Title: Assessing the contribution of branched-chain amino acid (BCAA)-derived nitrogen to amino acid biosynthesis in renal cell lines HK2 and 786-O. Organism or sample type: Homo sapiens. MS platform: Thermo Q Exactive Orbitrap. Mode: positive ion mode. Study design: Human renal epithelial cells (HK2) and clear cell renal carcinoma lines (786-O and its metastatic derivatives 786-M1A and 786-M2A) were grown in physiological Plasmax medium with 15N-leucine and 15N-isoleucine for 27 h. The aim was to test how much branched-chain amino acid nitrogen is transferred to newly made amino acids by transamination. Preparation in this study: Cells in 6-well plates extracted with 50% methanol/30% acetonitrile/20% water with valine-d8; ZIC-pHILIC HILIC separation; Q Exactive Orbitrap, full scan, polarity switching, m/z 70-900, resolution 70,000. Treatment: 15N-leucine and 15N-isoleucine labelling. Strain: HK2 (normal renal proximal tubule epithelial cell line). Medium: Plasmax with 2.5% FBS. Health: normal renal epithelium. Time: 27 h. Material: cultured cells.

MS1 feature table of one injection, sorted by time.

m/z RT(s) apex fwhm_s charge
104.074 462 1.2e5 24 -
343.204 463 1.1e5 24 -
205.077 463 9.5e4 19 -
304.085 463 8.8e4 11 -
332.998 464 3.2e5 120 -
80.049 464 1.3e5 39 -
212.061 464 1.1e5 9 -
98.984 466 5.5e5 5 -
262.123 466 1.6e5 54 -
434.064 466 9.0e4 19 -
104.081 466 8.5e4 23 -
332.184 467 4.2e5 124 -
432.067 467 2.7e5 24 -
298.096 467 2.3e5 116 -
222.169 467 1.8e5 107 -
247.078 467 1.7e5 23 -
148.034 467 1.5e5 18 -
105.074 468 8.0e5 30 1
342.201 468 5.3e5 25 -
276.065 468 3.5e5 20 -
430.070 468 2.7e5 24 -
424.361 468 2.2e5 119 -
390.283 468 1.8e5 25 -
275.257 468 1.5e5 106 -
139.050 468 1.5e5 10 -
116.107 468 9.0e4 79 -
416.154 468 8.9e4 24 -
136.075 469 8.0e5 69 -
246.094 469 4.0e5 20 -
380.335 469 2.0e5 91 -
228.122 469 1.2e5 107 -
241.154 471 9.9e5 127 1
204.123 471 1.3e5 17 -
145.097 472 2.8e5 27 -
264.158 472 1.5e5 93 -
220.070 472 1.3e5 21 -
364.341 472 1.2e5 87 -
304.211 472 9.9e4 27 -
149.026 472 8.8e4 20 -
127.086 473 1.9e5 110 -
261.159 473 1.1e5 85 -
212.080 473 9.1e4 19 -
166.053 474 1.1e6 19 1
252.996 474 5.7e5 129 -
260.221 476 1.9e5 108 -
246.133 476 1.0e5 23 -
84.044 477 1.1e6 6 -
188.035 477 1.8e5 18 -
139.050 477 1.4e5 14 -
540.445 477 1.3e5 88 -
163.053 478 2.1e5 86 -
104.074 478 8.7e4 9 -
193.143 480 3.1e5 126 -
166.097 480 2.4e5 126 -
343.233 480 1.8e5 20 -
207.158 480 1.5e5 82 -
212.127 480 1.3e5 43 -
129.077 480 1.3e5 63 -
406.201 480 8.5e4 24 -
98.984 482 7.5e5 33 -
277.088 482 4.5e5 24 1
148.096 482 2.4e5 28 -
156.101 482 1.1e5 47 -
117.091 482 9.1e4 42 -
269.038 483 2.4e5 22 -
86.096 483 1.0e5 8 -
140.010 485 3.6e5 117 -
335.156 485 2.4e5 84 1
175.107 486 9.8e5 20 1
538.161 486 1.5e5 107 -
197.089 487 2.2e5 15 -
302.146 487 1.7e5 93 -
89.071 487 1.5e5 111 -
336.309 487 1.4e5 86 -
173.020 487 9.2e4 14 -
291.020 488 1.6e5 19 -
330.007 491 9.0e5 139 -
200.200 491 1.1e5 55 -
84.044 492 1.1e6 12 -
87.044 492 1.1e5 70 -
310.234 494 3.5e5 88 -
257.148 494 1.8e5 128 -
190.049 494 1.6e5 106 -
371.112 494 1.4e5 19 -
187.998 496 1.2e5 55 -
280.164 499 2.5e5 106 -
152.128 499 8.7e4 42 -
165.113 501 1.7e5 108 -
177.054 504 2.4e5 119 -
405.198 505 2.5e5 96 -
462.145 505 1.1e5 88 -
614.481 505 1.1e5 103 -
344.090 507 2.1e5 21 -
88.075 508 6.6e5 93 -
309.202 508 3.8e5 45 1
105.953 508 1.4e5 51 -
350.986 508 1.0e5 41 -
88.050 508 1.0e5 74 -
202.921 508 9.9e4 26 -
144.927 508 9.7e4 45 -
84.044 512 1.1e6 13 -
234.917 512 2.8e5 37 -
128.953 513 1.2e6 48 -
274.909 513 1.5e5 30 -
240.107 513 1.4e5 15 -
316.187 513 1.1e5 55 -
263.073 514 5.7e5 36 -
156.138 514 4.3e5 117 -
189.073 514 9.8e4 66 -
98.984 516 6.9e5 15 -
200.172 516 5.6e5 134 -
168.945 516 1.8e5 33 -
139.050 517 1.7e5 42 -
413.264 517 1.2e5 70 -
348.988 517 9.9e4 35 -
236.112 518 1.5e5 78 -
304.299 518 1.2e5 39 -
203.052 519 8.4e5 31 1
212.084 521 3.0e5 74 -
141.138 521 2.5e5 32 -
130.086 521 2.3e5 111 -
309.985 521 8.9e4 6 -
338.265 522 9.9e4 70 -
220.181 523 2.1e5 131 -
269.993 523 1.3e5 10 -
180.101 523 1.3e5 60 -
247.226 523 8.8e4 87 -
88.075 525 6.5e5 13 -
232.190 525 2.9e5 112 -
120.060 525 2.0e5 5 -
215.022 525 1.0e5 41 -
327.050 525 9.7e4 10 -
411.032 525 9.0e4 6 -
600.465 525 8.6e4 65 -
235.912 526 1.0e6 79 -
262.128 526 7.5e5 16 1
125.070 526 3.0e5 107 -
212.079 526 1.4e5 32 -
323.158 526 9.1e4 35 -
305.068 527 6.0e5 10 -
244.078 527 2.4e5 36 -
400.242 527 1.9e5 115 -
274.091 527 1.8e5 20 -
289.255 527 1.7e5 91 -
225.122 527 1.2e5 10 -
120.101 527 1.2e5 9 -
587.147 527 1.1e5 8 -
155.117 527 1.1e5 78 -
164.029 528 1.0e6 14 -
375.116 528 1.0e6 11 1
98.984 528 6.2e5 5 -
120.078 528 2.6e5 6 -
212.124 528 2.6e5 13 -
446.108 528 2.1e5 9 -
533.105 528 1.2e5 13 -
406.278 528 1.1e5 20 -
344.226 528 1.0e5 66 -
212.086 530 5.2e5 34 -
125.107 530 2.1e5 115 -
117.067 530 1.6e5 5 -
193.133 530 1.4e5 84 -
151.111 530 1.0e5 83 -
237.169 530 9.7e4 57 -
173.080 530 9.2e4 50 -
174.112 530 8.8e4 25 -
170.128 530 8.5e4 27 -
311.025 531 3.1e5 10 -
316.283 531 2.9e5 113 -
120.050 531 2.3e5 5 -
229.118 531 1.8e5 43 -
146.081 531 1.7e5 25 -
306.180 531 1.6e5 56 -
245.149 531 1.3e5 99 -
212.012 531 1.0e5 18 -
193.094 532 6.4e5 33 1
213.093 532 3.8e5 38 -
358.196 532 3.4e5 15 1
446.064 532 3.0e5 21 -
448.061 532 2.7e5 19 -
251.174 532 2.1e5 47 -
147.983 532 2.1e5 84 -
331.152 532 1.8e5 16 -
129.065 532 1.6e5 20 -
452.064 532 1.5e5 8 -
142.047 532 1.4e5 11 -
292.101 532 1.1e5 15 -
147.080 532 1.1e5 55 -
389.213 532 9.1e4 9 -
205.085 532 8.8e4 64 -
172.115 533 1.0e6 118 -
275.102 533 8.8e5 26 1
288.252 533 8.6e5 132 -
86.060 533 7.6e5 85 -
88.075 533 6.9e5 13 -
161.091 533 6.1e5 18 -
98.984 533 6.0e5 5 -
406.130 533 5.9e5 25 1
233.062 533 3.3e5 15 -
332.004 533 3.1e5 125 -
346.030 533 2.4e5 116 -
310.112 533 2.3e5 19 -
143.081 533 1.9e5 29 -
232.040 533 1.5e5 31 -
596.214 533 1.4e5 21 -
112.120 533 1.3e5 101 -
98.060 533 1.2e5 25 -
178.107 533 1.2e5 54 -
458.021 533 1.2e5 9 -
97.076 533 9.5e4 15 -
238.154 533 8.6e4 13 -
209.068 533 8.6e4 26 -
169.985 535 8.7e5 28 -
315.157 535 6.3e5 34 1
463.977 535 2.1e5 20 -
386.124 535 2.0e5 21 -
189.123 535 1.2e5 24 -
139.086 535 9.5e4 83 -
85.047 535 9.5e4 46 -
383.067 535 9.0e4 18 -
450.058 535 8.7e4 15 -
441.995 536 2.5e5 20 -
121.062 536 2.5e5 19 -
228.268 536 1.3e5 92 -
160.096 536 1.2e5 92 -
270.147 536 1.0e5 14 -
297.147 536 1.0e5 30 -
233.149 536 1.0e5 68 -
381.072 537 9.5e5 21 -
212.084 537 6.2e5 37 -
245.079 537 2.4e5 14 -
212.108 537 2.3e5 20 -
427.153 537 2.2e5 31 -
306.253 537 1.3e5 26 -
212.009 537 1.2e5 26 -
212.074 537 1.2e5 15 -
383.216 537 1.1e5 18 -
212.117 537 1.1e5 9 -
120.029 537 1.0e5 21 -
472.207 537 9.3e4 18 -
382.199 537 8.8e4 19 -
196.080 538 4.6e5 42 -
148.042 538 3.2e5 7 -
120.061 538 2.6e5 10 -
126.016 538 2.1e5 6 -
567.009 538 1.7e5 15 -
545.028 538 1.6e5 15 -
226.179 538 9.0e4 42 -
398.031 540 4.2e5 14 -
359.090 540 3.9e5 13 -
523.046 540 3.2e5 10 -
108.011 540 3.1e5 18 -
202.180 540 1.8e5 110 -
240.169 540 1.7e5 109 -
423.181 540 1.6e5 25 -
273.017 540 1.4e5 11 -
588.991 540 1.3e5 15 -
246.021 540 1.2e5 15 -
86.060 541 7.6e5 8 -
251.035 541 7.3e5 14 -
143.048 541 4.1e5 15 -
419.314 541 8.9e4 96 -
484.104 542 4.0e5 13 -
148.042 542 3.8e5 11 -
420.013 542 3.1e5 18 -
127.021 542 2.7e5 14 -
180.044 542 2.0e5 106 -
212.114 542 1.0e5 8 -
212.111 542 1.0e5 26 -
692.023 542 9.9e4 9 -
253.031 542 9.6e4 10 -
212.070 542 8.9e4 15 -
98.984 543 6.5e5 11 -
194.117 543 4.9e5 111 -
177.069 543 3.2e5 18 -
506.087 543 2.7e5 13 -
294.999 543 2.4e5 21 -
322.153 543 1.9e5 39 -
570.177 543 1.9e5 15 -
610.973 543 1.5e5 16 -
189.030 543 1.5e5 23 -
127.019 543 1.4e5 15 -
670.041 543 1.2e5 10 -
237.195 543 1.2e5 98 -
401.193 543 1.2e5 30 -
218.061 543 1.2e5 32 -
254.993 543 1.1e5 111 -
212.012 543 9.2e4 9 -
225.122 543 9.1e4 6 -
414.139 543 8.7e4 6 -
126.025 545 5.1e5 10 -
145.985 545 4.7e5 89 -
237.910 545 2.8e5 75 -
151.032 545 1.8e5 27 -
244.117 545 1.7e5 37 -
528.068 545 1.6e5 19 -
126.036 545 1.2e5 13 -
144.992 545 1.2e5 29 -
382.075 545 1.2e5 11 -
212.181 545 1.1e5 11 -
183.101 545 1.0e5 13 -
333.188 545 9.9e4 61 -
155.046 545 9.6e4 21 -
234.112 545 8.5e4 29 -
136.061 546 2.5e5 112 -
234.088 546 1.5e5 10 -
139.050 546 1.5e5 21 -
128.107 546 1.4e5 105 -
220.177 546 1.0e5 94 -
316.981 547 3.3e5 25 -
106.086 547 3.2e5 27 -
350.113 547 2.5e5 25 1
212.065 547 1.8e5 25 -
143.106 547 9.2e4 13 -
196.063 547 9.1e4 13 -
114.066 549 8.6e5 5 -
126.136 549 7.3e5 6 -
157.097 549 2.0e5 15 -
170.092 549 1.6e5 5 -
212.081 549 1.5e5 13 -
101.059 549 1.4e5 22 -
98.984 550 7.1e5 5 -
276.195 550 6.5e5 126 -
430.070 550 1.6e5 16 -
142.086 550 1.2e5 108 -
322.105 550 1.1e5 11 -
112.050 550 1.0e5 98 -
188.127 550 9.0e4 28 -
262.123 550 8.8e4 15 -
344.033 551 2.4e5 117 -
139.050 551 1.5e5 6 -
211.012 551 1.4e5 26 -
209.978 551 1.2e5 19 -
343.152 552 4.7e5 11 -
439.381 552 1.0e5 98 -
225.134 552 9.0e4 23 -
205.118 552 8.5e4 15 -
128.953 554 3.5e5 20 -
101.107 554 1.0e5 20 -
191.102 554 9.4e4 6 -
136.112 555 3.1e5 117 -
350.121 555 1.6e5 18 -
95.060 555 1.4e5 8 -
154.047 555 1.2e5 6 -
86.060 556 1.0e6 15 -
335.093 556 5.7e5 15 -
114.055 556 4.4e5 13 -
236.149 556 3.5e5 14 -
101.115 556 2.2e5 70 -
212.127 556 2.1e5 29 -
158.173 556 1.3e5 17 -
129.102 556 1.2e5 6 -
203.052 557 8.9e5 13 -
98.984 557 7.8e5 8 -
136.021 557 7.7e5 98 -
416.054 557 5.4e5 11 -
279.158 557 5.1e5 125 -
130.159 557 4.4e5 126 -
230.095 557 2.9e5 8 -
88.075 559 7.4e5 15 -
376.268 559 5.0e5 8 -
111.074 559 3.6e5 9 -
92.059 559 3.1e5 6 -
158.080 559 3.0e5 6 -
328.185 560 7.7e5 6 -
146.165 560 4.5e5 38 -
111.055 560 1.8e5 6 -
91.988 560 1.1e5 5 -
418.051 561 6.8e5 10 -
391.283 561 4.9e5 131 -
87.078 561 4.8e5 6 -
157.073 561 4.4e5 8 -
132.053 562 7.0e5 7 -
97.991 562 5.4e5 14 -
134.076 564 1.0e6 21 -
344.166 564 6.9e5 7 -
98.984 565 6.1e5 10 -
90.091 565 2.8e5 11 -
114.127 566 9.1e5 19 -
235.024 566 5.5e5 17 -
90.063 566 3.7e5 14 -
288.224 569 7.0e5 5 -
115.050 569 4.1e5 21 -
91.988 570 2.5e5 19 -
90.046 570 2.2e5 18 -
139.017 571 9.0e5 24 -
547.265 571 2.9e5 7 -
283.109 574 8.2e5 19 -
162.112 574 8.1e5 6 -
291.130 574 7.1e5 10 -
184.073 575 1.0e6 14 -
622.246 576 9.4e5 11 -
344.167 576 6.7e5 6 -
496.214 577 5.6e5 16 -
136.021 580 7.8e5 105 -
473.168 580 6.2e5 6 -
221.018 580 6.0e5 9 -
302.073 580 4.5e5 20 -
90.091 580 4.4e5 5 -
132.045 580 4.2e5 6 -
258.066 581 1.1e6 20 -
